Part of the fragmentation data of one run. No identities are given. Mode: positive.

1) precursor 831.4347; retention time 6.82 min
M/Z       Intensity
===================
831.433   100
829.426   8
610.453   7
609.448   23
585.262   4
583.252   11
575.181   14
556.219   3
399.237   4
185.055   3
184.051   18
170.130   5
166.070   11
133.073   3

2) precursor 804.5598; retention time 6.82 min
M/Z       Intensity
===================
804.562   5
584.440   4
583.433   35
581.415   3
353.257   3
185.050   6
184.050   100
86.057    3

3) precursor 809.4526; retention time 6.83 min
M/Z       Intensity
===================
809.451   14
806.419   3
585.440   9
584.438   35
583.432   100
581.417   4
579.281   7
573.227   4
571.214   3
353.255   14
345.194   5
341.041   3
185.051   7
184.050   12

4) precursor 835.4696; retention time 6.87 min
M/Z       Intensity
===================
835.470   15
833.434   17
832.432   31
831.430   15
611.438   8
610.451   31
609.449   100
607.389   5
575.192   7
551.239   6
399.245   19
325.219   11
230.986   5
173.054   9

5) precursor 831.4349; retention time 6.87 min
M/Z       Intensity
===================
831.434   100
829.425   6
610.451   14
609.448   50
583.248   13
579.223   6
575.188   13
399.242   6
329.018   5
285.225   7
184.048   31
173.054   6
168.076   5
166.073   26

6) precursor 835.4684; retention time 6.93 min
M/Z       Intensity
===================
833.444   19
832.441   39
831.443   5
625.263   7
611.455   10
610.453   35
609.448   100
583.250   8
575.192   6
399.239   10
325.237   6
325.206   6
285.230   6
186.051   5

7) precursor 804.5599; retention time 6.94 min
M/Z       Intensity
===================
804.556   5
583.432   31
571.219   4
555.217   5
313.261   5
185.053   7
184.049   100

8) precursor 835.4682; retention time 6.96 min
M/Z       Intensity
===================
835.459   17
833.442   42
832.436   46
831.431   16
611.455   11
610.453   47
609.448   100
583.247   7
551.246   17
399.239   14
325.207   11
285.229   6
184.049   8
173.051   9

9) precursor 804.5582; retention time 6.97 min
M/Z       Intensity
===================
804.558   3
583.434   23
581.424   3
555.218   4
345.194   3
185.058   4
184.050   100
139.043   4

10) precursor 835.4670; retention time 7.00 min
M/Z       Intensity
===================
833.439   35
832.435   33
831.433   5
611.459   10
610.452   31
609.447   100
585.244   5
581.242   5
580.218   5
579.222   8
436.195   5
399.243   9
325.203   7
173.052   9

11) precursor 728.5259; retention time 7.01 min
M/Z       Intensity
===================
728.528   3
688.451   4
687.452   4
686.444   32
685.436   52
185.050   4
184.051   100
124.968   4

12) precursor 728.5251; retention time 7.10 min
M/Z       Intensity
===================
728.526   6
687.449   9
686.440   28
685.437   76
553.332   5
496.268   6
369.189   3
185.053   4
184.050   100
124.968   5

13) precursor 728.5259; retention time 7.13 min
M/Z       Intensity
===================
728.527   7
687.441   9
686.439   37
685.439   100
552.325   3
497.260   4
369.177   5
235.115   3
185.057   5
184.050   89
124.969   4
86.060    4

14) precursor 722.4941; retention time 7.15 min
M/Z       Intensity
===================
686.441   7
685.438   26
664.455   20
663.458   34
608.394   28
607.391   58
553.333   8
552.332   32
551.326   78
497.270   9
496.264   34
495.262   100
440.203   6
439.195   19

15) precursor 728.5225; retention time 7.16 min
M/Z       Intensity
===================
728.519   5
726.457   4
687.440   14
686.437   34
685.438   93
609.388   3
552.317   4
497.270   4
238.089   3
185.054   9
184.050   100
162.953   3
137.029   4

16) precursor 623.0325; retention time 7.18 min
M/Z       Intensity
===================
623.031   76
559.020   7
558.014   37
541.010   10
540.004   100
477.985   40
475.988   31
455.980   25
415.964   16
413.967   12
393.964   19
373.958   8
351.950   11
331.943   14

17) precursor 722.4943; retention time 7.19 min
M/Z       Intensity
===================
685.439   33
664.458   24
663.455   48
609.396   6
608.395   37
607.390   81
553.336   9
552.329   41
551.326   100
497.270   5
496.265   30
495.261   100
440.199   4
439.198   28

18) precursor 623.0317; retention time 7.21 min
M/Z       Intensity
===================
623.032   100
559.024   9
558.016   38
541.007   16
540.003   92
477.985   38
475.987   21
457.974   8
455.982   21
415.966   13
413.969   10
393.964   18
351.954   11
331.940   9

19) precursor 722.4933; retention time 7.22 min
M/Z       Intensity
===================
685.440   32
665.461   8
664.462   21
663.457   52
609.396   6
608.395   36
607.391   76
553.330   8
552.331   49
551.326   100
496.265   25
495.262   94
440.206   8
439.200   23

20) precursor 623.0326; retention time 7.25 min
M/Z       Intensity
===================
623.032   100
558.015   27
541.005   9
540.002   81
477.990   21
475.989   22
457.977   9
455.982   28
415.967   11
413.968   14
393.961   15
351.951   11
331.940   9
309.936   7

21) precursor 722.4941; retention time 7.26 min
M/Z       Intensity
===================
686.438   7
685.440   33
664.457   22
663.458   45
609.392   9
608.394   29
607.391   78
553.327   9
552.330   43
551.326   100
497.267   9
496.269   33
495.261   95
439.197   14

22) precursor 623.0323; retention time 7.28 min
M/Z       Intensity
===================
623.032   100
558.015   25
541.004   9
540.003   80
478.983   8
477.985   33
475.987   19
455.977   18
415.966   8
413.967   13
393.964   18
331.943   9
289.928   7
269.920   7

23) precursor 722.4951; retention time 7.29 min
M/Z       Intensity
===================
686.432   7
685.436   42
664.456   19
663.455   40
609.396   6
608.392   38
607.389   82
552.328   44
551.327   82
547.470   7
497.271   7
496.264   23
495.260   100
439.201   18

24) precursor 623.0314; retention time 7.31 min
M/Z       Intensity
===================
623.031   96
558.016   28
541.007   12
540.003   100
477.986   39
475.988   18
455.977   11
415.961   8
413.968   12
393.959   18
352.934   9
331.940   9
287.935   9
274.916   7

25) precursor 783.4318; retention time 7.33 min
M/Z       Intensity
===================
783.435   100
781.418   12
663.444   11
607.387   21
559.431   35
555.217   33
551.326   26
495.260   24
439.199   9
184.047   12
124.055   24
123.066   6
122.065   79
118.091   9

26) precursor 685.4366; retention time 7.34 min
M/Z       Intensity
===================
685.440   100
683.438   6
547.460   4
521.460   3
295.136   4
181.063   4

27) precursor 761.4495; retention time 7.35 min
M/Z       Intensity
===================
761.449   12
607.392   7
551.248   18
537.442   7
536.433   38
535.433   100
495.249   8
325.225   15
307.207   5
209.059   7
184.051   16
181.060   6
111.076   6
102.091   26

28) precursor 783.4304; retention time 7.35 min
M/Z       Intensity
===================
783.432   100
781.420   18
663.465   15
607.389   18
560.436   9
559.430   27
556.210   8
555.218   28
552.327   10
551.319   12
495.267   12
184.050   33
124.055   29
122.066   53

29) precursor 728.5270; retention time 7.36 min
M/Z       Intensity
===================
728.529   6
687.439   9
686.442   37
685.439   73
553.328   4
441.208   4
255.106   5
253.089   4
185.056   7
184.050   100
166.073   4
123.012   4

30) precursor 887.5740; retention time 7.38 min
M/Z       Intensity
===================
887.576   100
885.463   6
611.261   3
610.267   3
608.260   3
607.255   4
593.239   9
575.262   4
439.182   3
417.241   3

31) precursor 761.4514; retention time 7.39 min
M/Z       Intensity
===================
761.450   7
663.446   5
551.252   9
537.435   11
536.436   32
535.432   100
325.223   27
184.051   9
102.092   11

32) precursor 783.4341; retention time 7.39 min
M/Z       Intensity
===================
783.435   100
781.418   11
663.460   6
607.397   16
561.443   6
559.429   19
556.224   10
555.220   31
551.334   7
495.261   10
184.050   20
124.055   24
123.067   12
122.064   29

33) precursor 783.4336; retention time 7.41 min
M/Z       Intensity
===================
783.434   100
781.423   14
607.391   9
561.442   10
560.428   5
559.427   12
556.221   9
555.222   37
551.320   11
495.264   12
311.244   5
184.049   18
124.057   8
122.065   19

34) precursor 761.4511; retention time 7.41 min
M/Z       Intensity
===================
761.458   8
607.387   11
551.333   7
551.252   14
537.433   7
536.435   27
535.429   100
495.260   6
326.230   7
325.225   29
230.974   6
184.047   10
102.094   13
100.042   7

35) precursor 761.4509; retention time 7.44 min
M/Z       Intensity
===================
761.455   7
759.443   4
607.397   4
551.245   12
537.434   11
536.435   35
535.429   100
495.268   5
325.222   18
285.229   4
235.074   4
230.971   5
184.049   8
102.095   5

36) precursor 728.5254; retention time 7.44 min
M/Z       Intensity
===================
728.530   4
687.443   5
686.445   40
685.439   71
610.398   3
427.227   4
186.046   4
185.054   10
184.049   100
139.047   4

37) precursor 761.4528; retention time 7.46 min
M/Z       Intensity
===================
761.450   17
608.391   5
577.446   7
552.257   7
551.248   18
537.439   8
536.436   45
535.432   100
326.221   7
325.223   24
248.989   7
237.095   7
184.050   7
102.094   9

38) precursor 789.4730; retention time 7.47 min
M/Z       Intensity
===================
789.481   17
663.451   16
617.451   17
608.401   11
607.388   17
562.449   17
561.444   38
560.423   8
551.327   22
551.245   10
495.262   18
325.228   8
194.980   100
124.056   20

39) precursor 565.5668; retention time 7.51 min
M/Z       Intensity
===================
565.561   3
328.330   5
327.327   16
311.301   25
310.298   78
309.318   11
299.291   13
284.274   5
283.264   11
282.265   100
281.282   14

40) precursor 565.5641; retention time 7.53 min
M/Z       Intensity
===================
565.570   4
328.331   4
327.327   23
312.305   4
311.301   26
310.297   100
309.313   21
300.297   4
299.292   14
284.272   4
283.268   24
282.263   97
281.278   12

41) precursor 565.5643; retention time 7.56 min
M/Z       Intensity
===================
327.324   17
311.303   20
310.297   94
309.314   12
300.294   5
299.293   21
283.267   16
282.264   100
281.281   12

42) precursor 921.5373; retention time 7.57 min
M/Z       Intensity
===================
921.536   8
903.533   6
864.049   8
645.233   6
644.223   16
643.233   38
642.229   13
628.224   16
627.220   37
626.218   34
625.220   100
594.205   8
583.213   6
579.266   7

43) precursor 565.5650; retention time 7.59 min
M/Z       Intensity
===================
328.329   7
327.326   15
312.302   6
311.301   18
310.298   82
309.313   16
299.294   20
283.269   17
282.265   100
281.279   9

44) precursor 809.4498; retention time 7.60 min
M/Z       Intensity
===================
809.452   100
807.434   10
587.453   5
586.442   9
585.453   21
584.446   8
583.430   21
582.237   6
557.224   5
556.225   9
555.218   15
299.187   5
184.050   23
123.051   7

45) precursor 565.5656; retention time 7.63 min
M/Z       Intensity
===================
563.377   8
327.329   9
311.300   11
310.298   100
309.314   14
299.291   20
283.266   24
282.264   91
281.277   10
223.078   4
123.049   4
123.010   5

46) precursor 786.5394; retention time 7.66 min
M/Z       Intensity
===================
784.434   31
783.435   75
608.393   17
607.393   18
562.452   32
561.448   100
559.429   11
555.221   20
551.326   28
495.257   33
325.221   11
194.981   26
124.055   48
122.065   44

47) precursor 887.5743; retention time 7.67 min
M/Z       Intensity
===================
887.574   12
885.577   12
870.552   9
869.564   6
661.479   12
612.261   6
611.246   17
593.250   8
576.264   43
575.263   100
517.271   7
516.238   14
515.242   33
473.231   12

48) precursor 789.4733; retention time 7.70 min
M/Z       Intensity
===================
787.471   10
664.454   9
663.453   11
607.391   21
562.451   48
561.448   100
552.328   10
551.327   14
495.258   12
351.242   13
325.220   9
194.979   28
124.056   41
123.068   9

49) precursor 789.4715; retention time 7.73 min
M/Z       Intensity
===================
787.461   15
663.457   14
608.396   9
607.391   26
563.450   10
562.452   33
561.446   100
552.332   12
551.329   20
495.264   19
351.242   9
325.219   9
194.981   31
124.056   28

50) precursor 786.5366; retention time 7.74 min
M/Z       Intensity
===================
784.434   44
783.431   57
663.453   12
608.399   9
607.391   18
562.453   32
561.446   100
555.213   19
551.328   23
495.262   20
194.982   25
124.055   37
123.070   8
122.065   54

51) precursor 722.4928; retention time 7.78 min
M/Z       Intensity
===================
686.445   8
685.436   22
664.457   15
663.457   26
608.394   25
607.390   73
553.330   5
552.330   33
551.327   77
497.272   4
496.270   28
495.261   100
440.207   5
439.199   22

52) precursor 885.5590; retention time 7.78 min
M/Z       Intensity
===================
885.559   100
825.529   3

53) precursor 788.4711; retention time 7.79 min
M/Z       Intensity
===================
785.440   15
664.466   8
663.456   14
617.451   10
608.394   11
607.395   14
563.447   7
562.450   38
561.448   100
551.325   31
495.263   18
194.981   29
124.056   32
122.065   15

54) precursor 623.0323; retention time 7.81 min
M/Z       Intensity
===================
623.031   100
558.012   19
541.003   15
540.003   90
477.986   33
475.986   23
457.980   8
455.984   20
415.969   17
413.968   16
393.961   19
351.952   13
331.942   13
289.927   12

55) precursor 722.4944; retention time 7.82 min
M/Z       Intensity
===================
685.444   25
664.462   18
663.454   40
609.398   6
608.394   30
607.390   61
553.332   9
552.328   32
551.326   88
497.265   7
496.263   28
495.263   100
440.198   8
439.197   27

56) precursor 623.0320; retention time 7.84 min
M/Z       Intensity
===================
623.032   100
558.013   28
541.009   9
540.003   85
477.983   31
475.990   23
457.977   9
455.983   19
415.964   15
413.966   14
393.960   19
333.937   7
331.943   12
287.935   7

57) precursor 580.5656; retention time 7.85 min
M/Z       Intensity
===================
563.554   5
562.552   14
344.340   7
311.265   23
310.260   100

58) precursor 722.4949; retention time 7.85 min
M/Z       Intensity
===================
685.442   20
664.457   21
663.456   33
609.403   9
608.393   32
607.391   93
553.335   7
552.330   38
551.327   100
497.267   5
496.267   39
495.261   77
440.199   10
439.195   29

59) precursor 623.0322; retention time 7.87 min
M/Z       Intensity
===================
623.032   100
558.014   29
541.005   11
540.005   100
478.987   7
477.987   36
475.990   27
455.983   23
415.964   19
413.970   21
393.962   22
353.942   9
351.951   8
331.942   14

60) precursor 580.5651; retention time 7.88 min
M/Z       Intensity
===================
564.563   3
563.573   3
562.553   15
345.342   3
344.339   8
311.264   37
310.261   100

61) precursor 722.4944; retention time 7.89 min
M/Z       Intensity
===================
685.437   36
665.454   7
664.458   18
663.456   41
609.399   9
608.391   34
607.391   69
552.330   38
551.326   96
548.484   6
496.264   22
495.263   100
440.203   7
439.196   17

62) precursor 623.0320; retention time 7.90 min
M/Z       Intensity
===================
623.032   100
559.021   6
558.013   34
541.003   11
540.003   92
477.982   36
475.990   22
455.980   20
415.963   14
413.973   13
393.961   25
351.947   10
331.941   11
289.926   7

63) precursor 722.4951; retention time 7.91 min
M/Z       Intensity
===================
685.438   28
665.460   5
664.462   18
663.456   43
609.405   7
608.392   33
607.391   65
553.330   10
552.327   35
551.325   100
496.264   25
495.260   96
440.195   8
439.195   16

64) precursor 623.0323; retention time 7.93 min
M/Z       Intensity
===================
623.030   100
558.016   29
541.008   14
540.003   91
477.983   35
475.987   21
455.985   11
415.965   10
413.969   12
411.977   6
393.963   15
351.947   7
331.945   15
290.911   6

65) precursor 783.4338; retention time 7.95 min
M/Z       Intensity
===================
783.431   100
781.427   9
663.454   14
607.389   16
562.448   15
561.445   38
557.223   10
556.222   15
555.215   41
551.323   21
495.256   21
184.049   17
124.056   19
122.065   61

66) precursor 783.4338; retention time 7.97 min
M/Z       Intensity
===================
783.433   100
663.456   12
608.385   8
607.392   14
562.450   6
561.446   49
556.219   6
555.218   23
551.329   11
495.263   7
351.242   13
184.051   11
124.055   22
122.065   43

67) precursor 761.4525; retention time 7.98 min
M/Z       Intensity
===================
761.446   11
663.448   5
607.393   11
552.254   5
551.323   12
551.246   10
536.431   42
535.432   100
495.270   5
341.041   4
325.225   24
311.136   4
230.973   4
102.094   4

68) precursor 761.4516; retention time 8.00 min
M/Z       Intensity
===================
761.448   11
551.332   3
551.253   9
537.435   6
536.436   29
535.431   100
325.223   12
184.049   5
102.093   7

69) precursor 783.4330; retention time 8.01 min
M/Z       Intensity
===================
783.434   100
663.454   8
607.396   13
562.457   16
561.445   57
559.430   6
556.218   9
555.220   29
552.330   7
551.330   14
495.261   12
184.049   19
124.056   26
122.065   49

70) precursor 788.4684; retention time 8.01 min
M/Z       Intensity
===================
785.435   9
664.463   10
663.457   13
608.396   8
607.392   12
577.268   8
562.452   31
561.447   100
551.323   20
496.266   8
495.264   16
325.221   8
194.980   31
124.055   28

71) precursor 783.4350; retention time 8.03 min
M/Z       Intensity
===================
783.437   100
607.391   23
562.451   14
561.444   39
557.232   6
555.218   28
552.323   8
551.326   20
495.263   15
325.221   6
184.050   24
124.056   31
123.063   7
122.064   42

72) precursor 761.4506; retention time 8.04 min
M/Z       Intensity
===================
761.449   9
608.394   4
607.382   5
577.436   5
551.324   8
551.245   12
536.434   30
535.431   100
495.266   4
325.224   17
230.973   6
194.982   4
184.050   4
102.091   4

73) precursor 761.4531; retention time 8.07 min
M/Z       Intensity
===================
761.449   13
552.340   5
551.324   8
551.246   9
537.437   7
536.432   38
535.431   100
495.468   4
326.228   6
325.223   20
307.205   5
184.049   10
148.993   5
102.093   8

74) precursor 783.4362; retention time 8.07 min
M/Z       Intensity
===================
783.434   100
664.451   6
607.389   15
562.449   12
561.446   49
556.228   16
555.218   46
551.326   11
351.246   7
325.220   7
184.050   25
124.056   8
122.065   46
118.090   7

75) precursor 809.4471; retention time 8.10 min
M/Z       Intensity
===================
809.451   100
807.448   7
587.468   20
586.453   7
585.446   7
583.438   4
582.245   5
581.429   4
581.228   8
556.230   4
555.216   19
353.257   5
185.052   3
184.049   7

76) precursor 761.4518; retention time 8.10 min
M/Z       Intensity
===================
761.450   13
759.439   4
607.391   4
577.454   4
551.323   7
551.239   8
537.443   9
536.432   27
535.431   100
325.226   11
184.051   6
102.091   4
100.080   4

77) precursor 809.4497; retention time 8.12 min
M/Z       Intensity
===================
809.449   100
807.434   4
587.464   15
585.446   8
583.433   6
583.226   3
582.242   5
581.237   16
579.276   4
556.226   4
555.217   18
349.220   4
198.952   7
184.049   11

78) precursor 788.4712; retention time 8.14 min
M/Z       Intensity
===================
785.437   17
663.452   11
607.390   21
577.260   10
563.453   12
562.454   33
561.447   100
551.325   17
495.264   8
479.212   19
351.239   9
194.982   49
124.055   37
122.065   16

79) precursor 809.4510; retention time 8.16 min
M/Z       Intensity
===================
809.451   100
807.696   4
807.434   4
588.462   6
587.460   25
585.451   10
583.435   8
581.230   11
555.218   16
423.182   4
349.221   4
329.016   6
185.053   5
184.047   6

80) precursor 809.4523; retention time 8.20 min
M/Z       Intensity
===================
809.453   100
588.462   5
587.465   20
585.446   5
582.238   5
581.235   15
577.272   3
556.219   7
555.223   10
459.291   3
329.018   4
184.048   9
144.046   4

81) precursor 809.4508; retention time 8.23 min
M/Z       Intensity
===================
809.452   100
807.424   5
588.465   7
587.472   18
585.436   4
582.243   7
581.240   8
555.221   16
349.216   4
270.967   5
253.088   4
235.114   4
181.057   6

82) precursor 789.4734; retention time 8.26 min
M/Z       Intensity
===================
789.467   15
786.438   10
663.448   11
617.448   11
607.393   12
563.460   12
562.456   39
561.446   100
551.323   12
495.260   18
479.215   14
431.214   9
194.980   40
124.055   23

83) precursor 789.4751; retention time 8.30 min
M/Z       Intensity
===================
789.474   23
787.454   16
663.447   17
617.454   21
608.395   14
607.392   16
563.458   24
562.453   26
561.449   100
551.332   14
479.212   21
311.247   14
194.980   83
124.056   22

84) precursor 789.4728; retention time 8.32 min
M/Z       Intensity
===================
787.470   28
607.390   18
564.460   12
563.463   19
562.445   23
561.449   100
552.331   10
551.327   18
495.261   17
479.209   20
325.221   13
194.981   44
127.092   13
124.056   24

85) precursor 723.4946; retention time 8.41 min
M/Z       Intensity
===================
721.392   9
686.435   15
685.440   60
664.459   14
663.457   38
609.401   10
608.395   26
607.391   72
552.334   28
551.326   84
496.268   27
495.261   100
439.198   13
184.050   9

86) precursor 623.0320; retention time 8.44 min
M/Z       Intensity
===================
623.032   97
558.016   31
541.011   10
540.004   100
477.984   39
475.990   20
455.982   20
415.961   11
413.970   14
393.965   21
351.947   11
331.941   10
329.948   6
289.927   7

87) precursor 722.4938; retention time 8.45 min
M/Z       Intensity
===================
686.436   15
685.441   46
664.460   28
663.459   33
609.397   6
608.395   37
607.393   100
553.335   8
552.327   32
551.325   84
496.263   27
495.260   78
439.199   16
323.129   5

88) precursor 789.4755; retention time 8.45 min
M/Z       Intensity
===================
789.473   19
564.459   16
563.462   36
562.454   32
561.447   100
552.330   15
551.327   24
495.262   15
479.209   15
439.196   12
351.242   13
194.980   47
124.056   33
122.064   11

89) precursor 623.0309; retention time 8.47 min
M/Z       Intensity
===================
623.031   91
558.012   34
541.007   15
540.003   100
477.985   44
475.990   23
457.979   6
455.981   16
415.964   23
413.968   9
393.961   23
353.942   7
331.939   10
289.930   7

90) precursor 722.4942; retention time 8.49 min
M/Z       Intensity
===================
686.446   6
685.436   30
664.458   20
663.458   38
608.395   38
607.391   72
553.335   8
552.329   34
551.324   100
547.469   7
496.265   33
495.262   81
440.196   8
439.196   24

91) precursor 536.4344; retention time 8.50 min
M/Z       Intensity
===================
211.128   45
185.110   48
175.124   53
171.091   63
161.106   47
159.090   63
157.074   84
147.088   74
145.073   100
143.057   47
121.069   53
119.053   82
107.051   48
95.050    50

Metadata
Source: Pseudo-nitzschia multistriata
Mass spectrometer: impact HD
Run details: material: cells (endometabolome)
Title: Pseudo-nitzschia multistriata
Accession: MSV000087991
